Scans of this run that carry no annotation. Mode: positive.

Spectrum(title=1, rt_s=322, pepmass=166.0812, peaks=[
    (96.0692,17),
    (97.0655,22),
    (99.0536,8),
    (100.0712,17),
    (101.0033,28),
    (103.0522,100),
    (105.0059,12),
    (105.9792,14),
    (106.0453,14),
    (106.0699,17),
    (107.0569,18),
    (108.0438,9),
    (108.0675,16),
    (111.0424,12),
    (115.0538,38),
    (116.9845,12),
    (117.0677,15),
    (118.0281,25),
    (119.0338,12),
    (119.0458,19),
    (119.9824,12),
    (120.0803,69),
    (121.0771,12),
    (122.1059,22),
    (123.0046,17),
    (123.0627,24),
    (124.0838,17),
    (126.0558,12),
    (128.0481,19),
    (133.9635,11),
    (134.0823,14),
    (135.0908,16),
    (136.9509,12),
    (143.0571,14),
    (148.0766,21),
    (164.0919,17)
])

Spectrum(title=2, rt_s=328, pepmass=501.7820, peaks=[
    (130.0643,12),
    (183.0915,15),
    (184.0757,49),
    (185.0788,6),
    (188.0708,9),
    (199.1073,4),
    (229.0970,100),
    (230.1004,13),
    (283.1434,5)
])

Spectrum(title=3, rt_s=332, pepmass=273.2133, peaks=[
    (95.0499,19),
    (98.9743,15),
    (102.0530,26),
    (103.0531,21),
    (105.0440,51),
    (105.0686,19),
    (107.0609,39),
    (108.0562,24),
    (110.0692,17),
    (118.9227,20),
    (119.0482,21),
    (120.0806,35),
    (121.0829,21),
    (129.1013,73),
    (130.0647,31),
    (130.0845,100),
    (131.0849,22),
    (135.0531,53),
    (136.0582,17),
    (142.0677,25),
    (144.0452,17),
    (144.0807,18),
    (145.0999,20),
    (146.0369,26),
    (147.1099,52),
    (156.0814,19),
    (158.0927,17),
    (158.1143,21),
    (163.0616,19),
    (164.0700,23),
    (167.0617,21),
    (188.0698,18),
    (194.9886,16),
    (197.1299,32),
    (229.0976,38),
    (231.1191,15)
])

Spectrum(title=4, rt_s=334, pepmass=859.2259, peaks=[
    (127.0851,8),
    (136.0621,4),
    (155.0814,22),
    (229.1547,100),
    (230.1577,10),
    (302.1495,8),
    (344.1803,7),
    (348.0717,10),
    (376.2249,7),
    (530.2983,38),
    (531.3007,15),
    (532.3000,4),
    (589.2632,7)
])

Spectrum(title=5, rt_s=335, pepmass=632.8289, peaks=[
    (147.0759,10),
    (155.0805,6),
    (217.1333,4),
    (227.1014,5),
    (229.1543,21),
    (244.1294,100),
    (245.1320,17),
    (263.1378,7),
    (326.2085,8),
    (337.2231,9),
    (360.1914,45),
    (361.1945,11),
    (365.2176,12),
    (530.2977,10),
    (609.3373,16),
    (610.3432,5),
    (629.3654,6)
])

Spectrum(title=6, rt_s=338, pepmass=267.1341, peaks=[
    (103.0532,6),
    (109.0744,5),
    (115.0528,10),
    (115.0858,5),
    (120.0800,29),
    (127.0857,100),
    (128.0900,5),
    (132.0789,7),
    (137.0688,5),
    (138.0775,8),
    (147.0438,8),
    (155.0810,45),
    (156.0808,11),
    (178.0781,10),
    (179.0845,11),
    (182.0723,4),
    (207.0795,8),
    (217.1348,6),
    (223.0742,4),
    (224.0832,24),
    (225.0906,27),
    (256.1456,7)
])

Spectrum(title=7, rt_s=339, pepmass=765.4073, peaks=[
    (126.0537,6),
    (147.0759,8),
    (155.0806,6),
    (183.1497,9),
    (211.1436,11),
    (212.1028,5),
    (229.1544,28),
    (248.1237,13),
    (308.1604,11),
    (308.1974,13),
    (312.1910,7),
    (326.2076,7),
    (360.1928,7),
    (409.2443,16),
    (410.2469,5),
    (427.2546,4),
    (440.2523,6),
    (458.2581,8),
    (530.2977,6),
    (537.3038,6),
    (555.3134,100),
    (556.3169,29),
    (557.3229,6)
])

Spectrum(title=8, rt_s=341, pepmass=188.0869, peaks=[
    (98.0588,13),
    (100.0742,100),
    (100.9309,6),
    (101.0780,15),
    (110.0592,89),
    (111.0432,42),
    (111.0631,7),
    (112.0760,6),
    (118.0631,4),
    (126.1025,4),
    (128.0704,71),
    (129.0713,12),
    (144.0446,8),
    (144.1124,31),
    (170.0832,5)
])

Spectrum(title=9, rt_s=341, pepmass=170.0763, peaks=[
    (98.0590,11),
    (99.0664,7),
    (100.0744,100),
    (101.0763,5),
    (103.0524,10),
    (104.0479,8),
    (107.0608,5),
    (110.0597,59),
    (111.0427,56),
    (111.0629,15),
    (112.0467,7),
    (115.0528,4),
    (117.0574,5),
    (118.0625,6),
    (120.0780,6),
    (121.0763,5),
    (122.0590,10),
    (124.1104,5),
    (128.0491,14),
    (128.0695,58),
    (129.0712,8),
    (132.0431,16),
    (133.1042,4),
    (150.0530,6),
    (163.9555,4)
])

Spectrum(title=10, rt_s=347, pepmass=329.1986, peaks=[
    (120.0801,58),
    (121.0830,5),
    (126.0540,6),
    (128.0701,7),
    (166.0863,25),
    (167.1183,4),
    (169.1336,15),
    (170.0816,6),
    (171.1490,62),
    (172.1527,7),
    (184.1387,32),
    (197.1283,23),
    (198.1350,7),
    (199.1440,100),
    (200.1472,11),
    (263.1392,35),
    (264.1408,8),
    (280.2026,8),
    (296.1971,17),
    (298.2121,33),
    (299.2164,5),
    (324.1918,10)
])

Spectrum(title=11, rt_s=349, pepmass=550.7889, peaks=[
    (116.0697,12),
    (128.0708,6),
    (133.0592,4),
    (136.0751,12),
    (183.1496,15),
    (211.1441,22),
    (213.0852,7),
    (213.1224,6),
    (217.1322,7),
    (229.1552,28),
    (230.1133,100),
    (231.1167,14),
    (235.1437,17),
    (244.1292,7),
    (245.1288,5),
    (263.1373,11),
    (326.2073,42),
    (327.2102,5),
    (337.2235,15),
    (342.2389,7),
    (360.1937,8),
    (365.2184,13),
    (399.2051,4),
    (419.7269,5),
    (439.2924,23),
    (440.2917,11),
    (550.7841,5)
])

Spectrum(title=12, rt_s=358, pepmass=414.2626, peaks=[
    (105.0698,50),
    (109.0637,79),
    (116.0702,100),
    (117.0705,31),
    (119.0843,27),
    (120.0796,38),
    (121.0989,20),
    (122.0979,20),
    (129.0684,28),
    (130.0669,23),
    (136.0744,20),
    (141.0542,49),
    (149.0226,100),
    (150.0914,27),
    (155.0823,40),
    (157.0660,34),
    (157.1016,25),
    (159.0433,21),
    (159.0912,21),
    (159.1158,33),
    (169.0988,20),
    (183.1167,45),
    (188.0693,43),
    (197.1262,22),
    (209.1318,21),
    (215.1366,21),
    (229.1560,22),
    (232.1313,34),
    (233.1341,33),
    (234.1398,20),
    (243.0777,23),
    (250.1452,21),
    (251.1479,28),
    (339.1942,66),
    (392.1931,25),
    (394.1679,21)
])

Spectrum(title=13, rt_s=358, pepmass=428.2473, peaks=[
    (98.0589,6),
    (120.0799,12),
    (126.0539,8),
    (153.1013,8),
    (155.0811,6),
    (166.0860,5),
    (169.1335,54),
    (170.1377,5),
    (171.1127,50),
    (171.1492,9),
    (181.0965,8),
    (197.1283,66),
    (198.1315,9),
    (199.1076,78),
    (199.1440,10),
    (200.1108,9),
    (232.1332,7),
    (236.1395,8),
    (250.1438,6),
    (263.1389,94),
    (264.1412,14),
    (279.1707,6),
    (280.1651,21),
    (296.1967,43),
    (297.1964,8),
    (298.1760,100),
    (299.1794,16),
    (360.1916,32),
    (361.1957,7),
    (367.2703,5),
    (369.2497,17),
    (370.2534,5),
    (379.2333,7),
    (395.2650,16),
    (397.2445,81),
    (398.2473,17)
])

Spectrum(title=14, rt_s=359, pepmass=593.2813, peaks=[
    (110.0695,17),
    (116.0696,71),
    (119.0856,14),
    (120.0781,26),
    (128.0698,16),
    (129.0999,19),
    (130.0850,26),
    (132.1001,15),
    (138.1263,16),
    (147.1131,33),
    (183.1503,57),
    (185.0708,15),
    (209.1304,14),
    (211.1441,50),
    (213.0883,18),
    (213.1240,96),
    (213.1587,18),
    (215.1364,14),
    (217.0615,16),
    (229.1548,100),
    (230.1146,15),
    (231.0782,21),
    (244.1273,17),
    (245.1155,13),
    (255.0994,14),
    (255.1687,18),
    (268.1293,19),
    (281.1139,13),
    (314.1716,18),
    (326.1706,23),
    (326.2070,49),
    (327.1328,24),
    (360.1911,20),
    (361.1950,14),
    (365.1809,31),
    (449.1932,29)
])

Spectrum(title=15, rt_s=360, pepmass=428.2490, peaks=[
    (169.1336,9),
    (171.1129,11),
    (197.1288,20),
    (199.1082,21),
    (199.1435,5),
    (250.1441,5),
    (263.1390,100),
    (264.1424,15),
    (280.1663,8),
    (296.1968,22),
    (297.1870,74),
    (297.6880,23),
    (298.1765,49),
    (299.1795,9),
    (345.7133,13),
    (346.2165,4),
    (360.1917,63),
    (361.1945,16),
    (369.2497,14),
    (379.2347,6),
    (395.2657,13),
    (397.2444,58),
    (398.2474,13),
    (425.1921,7),
    (428.2523,11)
])

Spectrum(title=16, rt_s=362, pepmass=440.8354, peaks=[
    (114.0890,16),
    (116.0696,73),
    (120.0798,32),
    (130.0486,11),
    (131.0492,11),
    (142.0859,15),
    (148.0589,13),
    (159.0787,21),
    (169.1334,13),
    (171.1121,20),
    (176.1034,25),
    (183.1514,13),
    (185.1660,12),
    (197.1313,13),
    (199.1079,14),
    (211.1439,17),
    (213.1612,45),
    (215.1401,10),
    (229.1542,25),
    (230.1979,12),
    (263.1379,24),
    (296.1957,14),
    (308.1750,12),
    (326.2097,14),
    (326.2438,94),
    (327.2472,21),
    (334.7616,12),
    (360.1907,59),
    (382.1714,25),
    (388.7190,73),
    (389.2178,24),
    (397.2433,11),
    (430.2393,11),
    (439.2429,100),
    (439.2916,12),
    (439.3259,11)
])

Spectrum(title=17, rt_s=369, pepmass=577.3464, peaks=[
    (110.0721,10),
    (116.0695,100),
    (117.0742,9),
    (120.0648,12),
    (120.0799,26),
    (126.0539,11),
    (128.0703,20),
    (129.1012,17),
    (130.0524,12),
    (136.0731,10),
    (143.0807,17),
    (147.0761,20),
    (147.1115,14),
    (148.0602,14),
    (155.0835,18),
    (170.0824,21),
    (183.1116,10),
    (183.1528,14),
    (184.0718,10),
    (188.0876,11),
    (199.0897,14),
    (201.1335,12),
    (211.1431,13),
    (213.1209,12),
    (213.1587,12),
    (215.1380,23),
    (217.1342,20),
    (227.1027,10),
    (229.1546,75),
    (230.1598,14),
    (244.1287,10),
    (263.1397,28),
    (326.2075,27),
    (343.1285,10),
    (388.2525,18),
    (574.3229,10)
])

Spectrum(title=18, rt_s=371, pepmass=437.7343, peaks=[
    (116.0698,100),
    (117.0731,7),
    (128.1063,5),
    (130.0503,4),
    (134.0705,9),
    (211.1424,5),
    (225.1234,5),
    (229.1540,9),
    (230.1132,6),
    (232.1317,6),
    (247.1547,6),
    (250.1433,19),
    (251.1492,4),
    (275.1497,8),
    (279.1726,4),
    (407.1828,7),
    (408.1897,16),
    (409.1897,5),
    (422.1852,5)
])

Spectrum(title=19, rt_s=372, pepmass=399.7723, peaks=[
    (105.0322,17),
    (116.0695,89),
    (120.0806,52),
    (128.0709,19),
    (129.1003,28),
    (130.0857,27),
    (132.1016,24),
    (137.0948,17),
    (147.1118,35),
    (171.1489,90),
    (174.0532,21),
    (185.1668,16),
    (188.0723,19),
    (194.9803,16),
    (199.1442,100),
    (213.1593,22),
    (225.1192,17),
    (229.0824,15),
    (229.0981,15),
    (229.1569,23),
    (233.0900,17),
    (257.1601,21),
    (258.1463,26),
    (265.0418,16),
    (323.1102,18),
    (325.0427,20),
    (339.1987,18),
    (340.2572,15),
    (350.1181,32),
    (351.1271,27),
    (385.2115,22),
    (388.2563,50),
    (396.1234,29),
    (397.1276,26),
    (398.1728,18),
    (399.7750,33)
])

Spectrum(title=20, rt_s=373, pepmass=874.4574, peaks=[
    (116.0698,28),
    (134.0720,37),
    (135.0749,19),
    (147.0773,16),
    (183.1501,42),
    (211.1416,41),
    (226.1174,18),
    (229.0939,17),
    (229.1548,72),
    (230.1094,15),
    (233.1400,21),
    (244.1288,36),
    (245.1263,17),
    (246.1205,16),
    (247.1572,21),
    (261.1328,23),
    (263.1387,21),
    (266.1483,18),
    (275.1519,47),
    (275.1950,14),
    (308.1996,16),
    (326.2057,100),
    (360.1929,50),
    (402.2151,18),
    (408.1880,57),
    (439.2883,20),
    (441.3018,38),
    (452.1901,21),
    (455.3159,21),
    (485.2883,25),
    (521.2714,24),
    (549.2648,65),
    (550.2691,22),
    (600.3450,38),
    (759.3974,19),
    (874.4671,60)
])

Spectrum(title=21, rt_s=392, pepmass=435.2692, peaks=[
    (95.0593,6),
    (102.0519,6),
    (110.0691,4),
    (116.0699,14),
    (126.1017,6),
    (129.1014,7),
    (131.0468,5),
    (143.1161,4),
    (144.0814,4),
    (146.0596,6),
    (149.0229,10),
    (152.1418,8),
    (154.0953,5),
    (159.0919,23),
    (171.1127,5),
    (188.0692,19),
    (205.0974,11),
    (225.1710,5),
    (234.1696,5),
    (239.1856,5),
    (246.1766,11),
    (264.1953,7),
    (290.7135,6),
    (307.2497,6),
    (320.2373,32),
    (320.7375,7),
    (321.2389,7),
    (383.7469,5),
    (384.2556,5),
    (392.2676,5),
    (413.2770,100),
    (413.7771,39),
    (414.2784,13)
])

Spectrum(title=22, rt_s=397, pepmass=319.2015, peaks=[
    (105.0325,6),
    (107.0829,5),
    (115.0543,7),
    (116.0503,6),
    (117.0671,8),
    (123.1145,10),
    (130.0645,9),
    (130.0845,9),
    (134.0256,100),
    (141.1256,5),
    (143.1149,7),
    (146.0583,9),
    (147.1111,7),
    (151.0413,6),
    (155.0903,7),
    (158.0581,5),
    (159.0890,9),
    (160.0721,6),
    (162.9748,9),
    (178.0782,6),
    (179.0865,12),
    (182.9977,6),
    (184.1687,66),
    (184.9879,5),
    (191.0658,7),
    (196.1703,11),
    (218.1557,6),
    (225.0602,6),
    (242.1754,22),
    (243.1826,8),
    (264.0946,6),
    (268.0996,11),
    (272.0886,5),
    (277.1301,6),
    (299.0782,5),
    (309.0773,6)
])

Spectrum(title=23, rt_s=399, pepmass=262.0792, peaks=[
    (97.9665,7),
    (104.0529,8),
    (106.0639,12),
    (110.0718,9),
    (117.0688,9),
    (118.0622,15),
    (122.0685,9),
    (130.0660,10),
    (131.0409,10),
    (131.0623,23),
    (132.0398,8),
    (132.0677,51),
    (133.0488,7),
    (134.0596,8),
    (134.9546,16),
    (143.0360,9),
    (143.0533,8),
    (159.0538,59),
    (160.0623,100),
    (161.0642,11),
    (161.1105,11),
    (167.0645,8),
    (172.0951,13),
    (185.1228,9),
    (187.1215,23),
    (191.0881,16),
    (192.0940,26),
    (193.0979,12),
    (203.0869,13),
    (204.0880,13),
    (215.1185,77),
    (219.0892,9),
    (220.0922,9),
    (235.1153,13),
    (241.0448,8),
    (259.1080,12)
])

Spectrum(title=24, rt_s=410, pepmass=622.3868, peaks=[
    (120.0794,100),
    (129.1026,12),
    (130.0482,8),
    (130.0875,8),
    (131.0447,13),
    (147.1118,15),
    (177.0332,17),
    (185.1280,13),
    (185.1649,17),
    (186.0878,27),
    (213.1229,61),
    (213.1617,14),
    (214.1241,13),
    (229.1548,12),
    (233.1655,52),
    (239.2156,8),
    (240.1339,8),
    (242.1496,10),
    (257.1602,17),
    (258.1452,23),
    (267.2056,8),
    (275.1708,27),
    (283.1193,21),
    (285.1562,15),
    (299.1715,8),
    (310.1446,9),
    (312.2306,8),
    (326.2065,18),
    (336.1203,8),
    (360.1932,8),
    (388.2548,31),
    (409.1397,9),
    (487.3243,9),
    (492.3160,20),
    (600.4069,8),
    (622.3922,19)
])

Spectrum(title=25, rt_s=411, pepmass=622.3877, peaks=[
    (116.0692,5),
    (120.0799,23),
    (130.0493,3),
    (147.1117,8),
    (177.0342,5),
    (186.0867,7),
    (213.1234,23),
    (213.1593,5),
    (214.1202,4),
    (229.1547,8),
    (233.1648,28),
    (234.1682,8),
    (240.1345,3),
    (257.1617,4),
    (258.1442,6),
    (261.1591,8),
    (275.1729,13),
    (283.1182,4),
    (299.1697,4),
    (310.1412,3),
    (312.1931,4),
    (312.2291,3),
    (326.2069,7),
    (336.1257,3),
    (360.1902,5),
    (388.2549,30),
    (389.2574,4),
    (443.1273,4),
    (487.3238,8),
    (492.3149,18),
    (492.8186,11),
    (493.3189,5),
    (548.8581,13),
    (549.3606,5),
    (600.4092,5),
    (622.3918,100)
])

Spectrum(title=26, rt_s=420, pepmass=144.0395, peaks=[
    (98.0599,5),
    (116.0487,100),
    (116.9089,15),
    (117.0525,21),
    (119.0672,5),
    (126.9648,7),
    (131.0567,10),
    (132.0665,8),
    (133.0098,6),
    (134.9220,13),
    (141.9811,5),
    (144.0404,5)
])

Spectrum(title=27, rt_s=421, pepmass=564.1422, peaks=[
    (116.0693,15),
    (120.0802,21),
    (129.1004,9),
    (130.0496,41),
    (131.1158,10),
    (143.1154,10),
    (151.9807,9),
    (169.0301,9),
    (170.0799,10),
    (185.1628,9),
    (213.1586,12),
    (220.0894,9),
    (225.1499,9),
    (229.1545,13),
    (233.1651,18),
    (246.0754,10),
    (268.1010,9),
    (275.1714,9),
    (283.1212,100),
    (284.1267,24),
    (307.1205,10),
    (308.1249,16),
    (309.1371,16),
    (310.1431,53),
    (311.1469,13),
    (321.1085,18),
    (326.2451,11),
    (336.1246,46),
    (337.1273,34),
    (340.0983,34),
    (368.0958,10),
    (388.2542,10),
    (409.1427,12),
    (411.1501,16),
    (412.1648,13),
    (418.2708,9)
])

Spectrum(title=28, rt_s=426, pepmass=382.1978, peaks=[
    (101.0018,16),
    (110.0719,10),
    (116.0697,25),
    (117.0722,13),
    (123.0430,21),
    (134.0266,13),
    (136.9728,48),
    (161.0601,12),
    (165.0931,15),
    (167.0834,22),
    (214.9860,23),
    (216.0993,16),
    (225.0920,31),
    (226.0962,15),
    (227.1071,12),
    (230.9617,10),
    (237.0900,17),
    (238.0924,16),
    (239.1066,18),
    (248.9694,10),
    (250.0953,12),
    (251.1080,56),
    (261.1289,10),
    (262.0975,11),
    (277.1223,86),
    (278.1255,12),
    (279.1349,32),
    (281.1534,39),
    (293.1517,33),
    (294.1512,31),
    (303.0997,11),
    (319.1685,34),
    (321.1866,12),
    (336.1963,30),
    (340.1552,47),
    (382.2005,100)
])

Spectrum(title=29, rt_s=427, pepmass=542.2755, peaks=[
    (116.0697,100),
    (117.0723,7),
    (120.0798,7),
    (136.0743,36),
    (155.0813,4),
    (183.1497,23),
    (211.1447,4),
    (213.0902,5),
    (217.1348,6),
    (229.1550,18),
    (261.1178,5),
    (284.1609,10),
    (312.1550,5),
    (337.2215,12),
    (360.1873,5),
    (365.2188,9),
    (367.2092,4),
    (367.7028,4),
    (408.6944,5),
    (429.7347,9),
    (430.2327,5),
    (437.2121,12),
    (475.2198,11),
    (485.7363,12),
    (486.2438,8),
    (528.2821,15),
    (528.7831,6),
    (542.2755,4)
])

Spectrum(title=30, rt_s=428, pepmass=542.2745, peaks=[
    (116.0695,100),
    (120.0793,11),
    (136.0749,38),
    (155.0810,8),
    (170.0810,5),
    (183.1488,15),
    (211.1437,8),
    (213.0881,8),
    (217.1335,10),
    (229.1545,21),
    (233.1408,6),
    (240.1703,6),
    (245.1273,8),
    (261.1136,11),
    (284.1596,15),
    (312.1543,9),
    (337.2223,18),
    (360.1933,7),
    (365.2198,12),
    (367.2047,6),
    (381.2028,5),
    (409.2043,8),
    (429.7287,13),
    (430.2376,5),
    (437.2086,17),
    (437.7134,9),
    (447.2294,6),
    (468.7424,6),
    (469.2448,5),
    (475.2138,7),
    (485.7372,16),
    (486.2385,10),
    (486.2648,5),
    (528.2810,16),
    (528.7896,7),
    (542.2825,5)
])

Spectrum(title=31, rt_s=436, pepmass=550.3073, peaks=[
    (128.0701,20),
    (140.1422,26),
    (141.1456,4),
    (144.1008,6),
    (170.0804,32),
    (171.0850,5),
    (188.0922,27),
    (200.1643,100),
    (201.1682,12),
    (363.2271,9)
])

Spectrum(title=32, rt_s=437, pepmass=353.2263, peaks=[
    (120.0800,44),
    (121.0978,19),
    (127.0599,17),
    (136.9772,21),
    (143.0819,21),
    (146.0574,16),
    (147.0714,14),
    (150.9506,23),
    (157.0639,16),
    (164.0197,15),
    (165.1312,16),
    (166.9952,15),
    (173.0798,15),
    (176.1165,16),
    (176.1394,20),
    (178.9846,16),
    (181.0736,14),
    (189.0275,14),
    (195.0188,17),
    (203.0242,14),
    (212.0056,14),
    (217.1359,16),
    (226.0502,17),
    (233.1159,14),
    (235.0600,15),
    (239.1292,17),
    (241.1136,16),
    (252.1127,25),
    (255.0831,18),
    (278.0338,16),
    (285.1434,14),
    (295.1181,14),
    (299.0602,15),
    (302.1167,17),
    (351.1997,15),
    (353.2298,100)
])

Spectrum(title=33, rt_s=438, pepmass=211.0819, peaks=[
    (98.0585,9),
    (115.0533,31),
    (116.0563,6),
    (139.0529,5),
    (140.0492,21),
    (142.0638,6),
    (154.0736,6),
    (166.0658,9),
    (167.0609,25),
    (168.0672,12),
    (169.0758,100),
    (170.0794,15),
    (192.0682,10),
    (193.0760,76),
    (194.0788,12)
])

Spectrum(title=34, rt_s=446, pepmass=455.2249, peaks=[
    (126.1017,100),
    (127.1051,8),
    (296.1278,4),
    (324.1959,5),
    (352.1917,11),
    (411.2389,11)
])

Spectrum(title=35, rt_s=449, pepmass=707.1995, peaks=[
    (211.0208,7),
    (220.0967,6),
    (233.1051,6),
    (265.0298,7),
    (324.1599,100),
    (325.1635,19),
    (340.0634,8),
    (356.1321,30),
    (357.1357,8)
])

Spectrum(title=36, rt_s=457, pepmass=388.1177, peaks=[
    (115.0541,10),
    (121.0102,7),
    (122.0584,8),
    (131.0857,14),
    (134.9552,17),
    (135.0269,8),
    (136.9735,94),
    (147.0256,52),
    (148.0284,9),
    (149.0242,20),
    (192.0470,8),
    (194.0976,8),
    (199.0574,8),
    (214.9899,20),
    (220.0886,8),
    (230.0284,8),
    (230.9617,22),
    (231.0333,8),
    (237.1163,7),
    (238.0901,8),
    (248.9710,8),
    (264.1042,8),
    (265.0439,8),
    (286.0873,9),
    (296.1100,14),
    (297.1181,8),
    (309.0662,8),
    (324.1048,22),
    (326.0440,8),
    (339.1176,10),
    (341.1313,61),
    (342.1333,11),
    (367.1094,10),
    (368.0956,12),
    (385.1216,100),
    (386.1237,52)
])

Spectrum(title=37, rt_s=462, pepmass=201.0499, peaks=[
    (98.0584,13),
    (103.0528,19),
    (115.0542,5),
    (117.0686,12),
    (120.0435,15),
    (124.1106,5),
    (126.0455,9),
    (127.0532,56),
    (128.0608,36),
    (129.0672,8),
    (131.0494,12),
    (145.0651,10),
    (154.0741,8),
    (155.0583,100),
    (156.0626,11),
    (197.1295,5)
])

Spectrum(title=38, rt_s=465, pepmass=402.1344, peaks=[
    (105.0712,14),
    (110.0719,10),
    (116.9661,11),
    (118.9852,10),
    (120.0434,18),
    (120.0791,12),
    (125.0284,17),
    (134.9784,59),
    (146.0582,15),
    (152.9473,11),
    (158.0197,13),
    (161.0502,13),
    (166.1034,11),
    (175.0455,11),
    (185.0892,12),
    (194.0931,15),
    (203.0416,26),
    (222.0891,12),
    (231.9780,11),
    (244.9944,12),
    (247.0315,21),
    (265.0408,19),
    (273.0905,17),
    (274.0948,35),
    (289.1140,12),
    (297.0595,11),
    (299.1537,12),
    (302.0922,13),
    (313.1183,19),
    (325.7784,13),
    (328.1415,58),
    (330.1574,25),
    (343.2798,19),
    (356.1390,100),
    (372.1544,12),
    (399.1203,11)
])

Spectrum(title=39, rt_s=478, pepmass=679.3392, peaks=[
    (217.1186,10),
    (241.1336,18),
    (249.1236,35),
    (269.1288,100),
    (270.1316,17),
    (310.1921,31),
    (311.1965,8),
    (314.1715,43),
    (315.1753,7),
    (338.1865,77),
    (339.1901,14),
    (366.1812,54),
    (367.1846,11),
    (463.2346,25),
    (464.2396,7)
])

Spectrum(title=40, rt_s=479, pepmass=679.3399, peaks=[
    (217.1179,8),
    (241.1337,18),
    (242.1370,5),
    (249.1232,30),
    (250.1260,5),
    (269.1284,100),
    (270.1309,20),
    (310.1913,30),
    (311.1941,7),
    (314.1710,45),
    (315.1752,7),
    (338.1869,85),
    (339.1896,14),
    (366.1819,57),
    (367.1835,12),
    (463.2345,28),
    (464.2362,10),
    (679.3425,4)
])

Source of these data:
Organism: Photorhabdus or Xenorhabdus
Instrument: impact
Preparation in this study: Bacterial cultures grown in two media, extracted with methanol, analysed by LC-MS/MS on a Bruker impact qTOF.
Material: bacterial culture extract
Extract: methanol
Method: Bruker impact qTOF LC-MS/MS
Data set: PhotoXeno Thai screen
